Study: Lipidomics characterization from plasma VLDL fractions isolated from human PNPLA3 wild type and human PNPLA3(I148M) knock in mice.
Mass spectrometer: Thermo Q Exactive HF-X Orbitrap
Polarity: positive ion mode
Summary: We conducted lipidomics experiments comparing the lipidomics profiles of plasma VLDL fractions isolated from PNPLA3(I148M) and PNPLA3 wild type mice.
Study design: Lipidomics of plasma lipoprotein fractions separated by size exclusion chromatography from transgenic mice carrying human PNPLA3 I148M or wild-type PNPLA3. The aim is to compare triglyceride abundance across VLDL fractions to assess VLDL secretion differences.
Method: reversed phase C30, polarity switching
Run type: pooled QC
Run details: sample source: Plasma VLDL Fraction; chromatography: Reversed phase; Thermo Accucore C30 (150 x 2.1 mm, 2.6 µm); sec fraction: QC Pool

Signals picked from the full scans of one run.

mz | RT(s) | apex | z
1516.1320 | 768 | 5.2e6 | 1
769.5603 | 768 | 2.8e6 | 2
796.5257 | 768 | 2.1e6 | 1
781.0532 | 768 | 1.3e6 | -
790.6869 | 770 | 1.3e6 | -
784.5850 | 774 | 6.8e7 | 1
522.5973 | 774 | 8.2e6 | 1
740.5228 | 774 | 2.5e6 | 1
834.6028 | 774 | 2.0e6 | 1
751.5182 | 775 | 1.2e7 | 1
707.4914 | 776 | 2.9e6 | -
837.5905 | 777 | 1.7e6 | 1
663.4540 | 777 | 2.3e7 | 1
680.4805 | 777 | 9.8e6 | 1
685.4358 | 777 | 8.7e6 | 1
723.5126 | 777 | 4.5e6 | -
747.5232 | 777 | 3.1e6 | -
748.5230 | 777 | 2.6e6 | 1
790.5748 | 777 | 1.9e6 | 1
708.5110 | 777 | 1.6e6 | 1
726.4628 | 779 | 2.7e6 | 1
766.5384 | 779 | 2.2e6 | 1
801.4950 | 779 | 1.4e6 | 1
724.5163 | 780 | 2.4e6 | -
820.5861 | 784 | 3.0e6 | 1
716.5221 | 788 | 2.0e6 | 1
796.5841 | 788 | 1.9e6 | 1
753.6772 | 789 | 4.3e6 | -
753.6139 | 791 | 6.3e8 | 1
775.5953 | 791 | 2.6e7 | 1
752.6082 | 792 | 4.1e7 | -
1506.2204 | 792 | 3.8e6 | 1
790.6880 | 792 | 1.3e6 | -
764.6021 | 792 | 1.3e6 | 2
791.5703 | 792 | 1.3e6 | -
887.5653 | 792 | 4.8e6 | 1
774.5901 | 792 | 2.2e6 | -
753.5120 | 792 | 1.3e6 | -
904.5912 | 793 | 1.2e7 | 1
627.5347 | 793 | 1.1e7 | 1
